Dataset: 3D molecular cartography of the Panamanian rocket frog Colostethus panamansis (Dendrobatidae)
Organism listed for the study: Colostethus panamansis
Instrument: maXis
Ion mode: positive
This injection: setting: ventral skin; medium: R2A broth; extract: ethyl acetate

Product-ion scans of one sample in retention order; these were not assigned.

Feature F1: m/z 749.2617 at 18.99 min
mass	Relative
159.0083	5
179.0740	6
181.1107	6
203.0658	6
253.1189	4
317.1330	5
318.0672	5
327.2115	4
379.2707	4
420.1948	5
425.0567	5
425.2082	4
613.2682	5
659.2654	14
660.2705	5
704.3063	5
708.5042	4
749.2629	100

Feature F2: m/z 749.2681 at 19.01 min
mass	Relative
111.0813	7
123.0422	6
147.0037	5
201.1134	4
238.1073	4
281.1249	4
316.9088	4
346.0635	4
347.0946	4
359.3771	5
391.1353	4
456.2313	4
537.6103	4
660.2693	9
664.0416	6
690.8873	4
747.4932	5
749.2629	100

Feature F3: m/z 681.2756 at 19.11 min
mass	Relative
152.1092	5
201.1093	5
221.1486	5
234.0809	5
239.2407	9
249.1978	6
266.1085	8
321.2589	8
337.2481	6
413.1883	6
453.3134	5
551.3348	5
591.2794	25
592.2863	7
593.1149	5
635.2726	9
636.2899	6
681.2723	100

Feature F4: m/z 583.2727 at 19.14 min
mass	Relative
121.0633	7
127.0794	5
137.0957	7
174.0846	5
175.1274	4
189.1214	4
249.1053	4
278.1447	6
283.1219	5
310.3167	7
316.1940	5
327.1462	9
375.2167	5
538.1369	4
558.0071	6
559.0214	5
581.1905	5
583.2735	100

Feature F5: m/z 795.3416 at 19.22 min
mass	Relative
109.1047	6
121.1022	5
163.0484	5
221.0604	9
263.1235	5
340.1703	5
357.2772	5
435.2039	6
464.1191	5
465.1625	5
476.1639	5
487.3015	5
535.2500	5
675.0189	5
705.3340	15
735.5388	5
793.1257	5
795.3384	100

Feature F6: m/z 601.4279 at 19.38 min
mass	Relative
109.1037	8
132.9866	5
182.0495	100
183.0520	10
184.0450	7
221.1235	4
250.1122	17
319.2234	6
516.3273	9
533.3582	23
534.3632	12
601.4363	11

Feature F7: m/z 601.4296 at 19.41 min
mass	Relative
134.0445	5
182.0502	100
183.0548	11
194.0530	5
250.1102	13
516.3362	5
533.3619	19
534.3594	5
601.4287	17

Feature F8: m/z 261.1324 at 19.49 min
mass	Relative
105.0452	5
119.0622	8
136.0820	6
160.0858	7
163.0926	7
166.0681	12
166.1565	7
167.0767	17
180.0978	6
183.0912	7
194.1303	7
199.1064	6
201.0641	6
207.1151	7
219.0829	6
228.9999	7
243.2178	6
261.1327	100

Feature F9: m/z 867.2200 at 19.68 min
mass	Relative
103.0755	8
139.1062	6
165.0492	6
181.0689	9
184.9772	6
193.1361	7
199.1423	6
227.1354	7
307.0338	6
334.4083	8
411.1991	9
423.1477	7
549.5010	7
552.2375	6
554.0074	100
555.0106	15
577.5176	7
617.5657	7

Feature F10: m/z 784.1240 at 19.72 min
mass	Relative
99.0449	8
103.0266	9
113.0580	9
175.1326	14
185.0967	7
190.1149	8
237.1101	9
285.2090	8
286.1570	10
338.3593	8
340.9879	7
447.3796	9
484.3559	8
506.1699	8
554.0080	11
588.5576	8
672.3286	7
784.1151	100

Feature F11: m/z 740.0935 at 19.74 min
mass	Relative
123.0426	9
125.0544	10
141.0517	11
185.0757	20
195.0997	9
202.0795	20
213.1230	10
231.0830	7
242.1347	37
243.1379	13
248.9945	7
345.0306	8
357.0762	8
365.7814	7
431.3026	8
440.1227	8
681.2680	11
740.0905	100

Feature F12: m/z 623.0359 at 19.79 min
mass	Relative
289.9480	7
291.9421	7
331.9547	13
333.9522	7
336.9485	7
351.9610	9
393.9683	24
413.9754	17
415.9709	19
455.9817	23
457.9802	10
475.9943	25
477.9886	35
478.9888	8
540.0058	97
541.0104	12
558.0166	24
623.0311	100

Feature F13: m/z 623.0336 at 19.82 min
mass	Relative
267.9422	5
289.9424	11
290.9326	10
329.9616	7
331.9533	15
333.9453	8
351.9586	8
393.9692	18
413.9756	11
415.9751	18
455.9856	25
457.9760	6
475.9963	20
477.9879	36
540.0060	93
541.0057	12
558.0155	31
623.0341	100

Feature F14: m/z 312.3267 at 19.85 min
mass	Relative
125.0608	7
133.0002	7
146.0713	6
153.1279	6
177.1251	5
192.0983	6
199.1209	10
209.1596	6
211.0996	6
212.1091	6
255.1653	7
266.1389	14
267.1856	8
268.1618	6
279.2206	6
297.1433	7
310.3270	7
312.3279	100

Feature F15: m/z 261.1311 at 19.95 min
mass	Relative
102.8812	5
147.0751	6
153.0550	5
161.0834	6
179.7820	5
186.0513	6
191.0854	5
200.1964	5
218.1466	6
219.1185	5
245.1130	5
259.1186	11
261.1300	100

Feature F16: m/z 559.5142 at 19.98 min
mass	Relative
123.0818	7
131.0071	8
249.0269	5
249.1454	6
255.1100	5
293.1762	6
301.0667	6
301.1702	7
307.1129	5
351.1953	5
372.1534	5
419.3099	5
431.2471	7
487.3969	5
507.4657	5
525.2064	5
557.4905	6
559.5125	100

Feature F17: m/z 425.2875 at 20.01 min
mass	Relative
123.0436	6
131.0043	5
133.1010	5
179.0643	7
179.1030	4
195.1053	7
235.1269	6
251.0406	4
291.2022	5
293.1458	5
298.1615	8
301.1721	4
311.1479	6
379.1870	5
382.2408	15
391.2509	5
423.1997	6
425.2886	100

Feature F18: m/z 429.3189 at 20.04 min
mass	Relative
107.0867	4
123.0413	3
158.9632	5
181.0907	4
186.0512	3
209.0791	3
221.1672	4
224.1879	3
237.1541	3
301.1042	3
327.1953	4
364.2256	4
383.3062	4
388.2436	3
409.2668	3
427.2426	4
427.3003	14
429.3198	100

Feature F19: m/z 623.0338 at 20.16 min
mass	Relative
158.9612	14
216.9228	47
218.9200	17
226.9509	55
247.9262	8
267.9413	9
393.9702	15
413.9780	12
415.9731	18
455.9890	10
475.9943	32
477.9833	20
479.9903	11
540.0010	84
541.0054	13
558.0140	21
621.4219	15
623.0309	100

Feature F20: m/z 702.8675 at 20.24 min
mass	Relative
158.9641	22
226.9506	100
227.9583	5
294.9341	8
362.9255	14
430.9133	6

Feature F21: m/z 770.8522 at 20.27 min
mass	Relative
158.9660	21
226.9520	100
294.9375	6
362.9256	27
430.9138	21

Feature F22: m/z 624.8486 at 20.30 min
mass	Relative
158.9617	10
216.9213	16
218.9211	6
226.9518	27
352.8982	5
393.9703	6
475.9934	4
540.0015	14
622.0282	100
623.0323	14

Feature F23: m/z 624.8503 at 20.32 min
mass	Relative
158.9642	17
216.9233	21
226.9509	22
540.0031	10
622.0276	100
623.0324	15

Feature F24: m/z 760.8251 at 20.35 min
mass	Relative
147.0031	4
158.9636	19
216.9211	37
218.9167	8
226.9514	100
294.9390	9
352.8948	20
354.8944	10
362.9315	8
420.8849	13
430.9100	6

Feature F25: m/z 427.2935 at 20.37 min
mass	Relative
104.1225	8
158.9659	6
168.1137	10
185.1221	8
226.9493	7
252.1613	6
280.1534	9
298.1641	100
299.1713	9
363.2770	7
364.2238	7
382.2331	55
383.2097	9
383.2347	16
384.2424	8
409.2963	7
410.2728	7
427.2954	42

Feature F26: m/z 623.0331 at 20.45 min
mass	Relative
226.9493	4
290.9256	5
331.9556	7
351.9615	7
354.9348	4
393.9707	16
413.9788	9
414.9684	4
415.9763	10
455.9883	12
475.9920	11
477.9882	28
478.9906	4
540.0068	78
541.0063	12
558.0193	24
559.0300	5
623.0314	100

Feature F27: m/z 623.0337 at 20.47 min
mass	Relative
204.9720	6
289.9410	7
331.9543	14
351.9628	8
353.9572	9
354.9404	6
393.9686	22
413.9782	19
415.9736	20
455.9865	23
457.9842	8
475.9900	24
477.9873	43
478.9810	7
540.0081	100
541.0066	17
558.0174	33
623.0310	95

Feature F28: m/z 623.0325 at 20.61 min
mass	Relative
269.9372	5
289.9430	13
331.9572	13
333.9469	5
351.9611	10
393.9700	23
395.9666	5
413.9771	18
415.9723	16
455.9893	20
457.9795	7
475.9946	25
477.9907	44
540.0069	100
541.0093	12
558.0179	37
559.0173	5
623.0314	95

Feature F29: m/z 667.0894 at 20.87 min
mass	Relative
186.0904	4
268.9227	5
383.1104	4
429.8257	4
441.8272	5
471.9318	5
477.9805	4
495.8535	4
537.4080	5
540.0109	16
562.4614	6
602.0231	7
606.7715	4
622.0315	100
623.0309	22
624.0189	6

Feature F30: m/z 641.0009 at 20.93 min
mass	Relative
192.9038	31
192.9929	25
224.9358	31
296.7670	26
351.0170	36
400.8523	29
457.1991	30
465.8820	26
478.7513	26
516.6896	29
518.7883	25
532.7023	30
544.7065	26
558.4914	42
571.3707	29
602.0214	100
603.0258	23

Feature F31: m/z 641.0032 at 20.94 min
mass	Relative
196.9995	57
263.0216	61
348.0352	82
357.7887	45
389.8481	53
450.7640	47
470.8617	45
483.2186	59
513.2213	47
545.7823	100
582.0251	49
602.0168	57
602.8575	47
603.0715	53
620.9742	47
622.0272	91
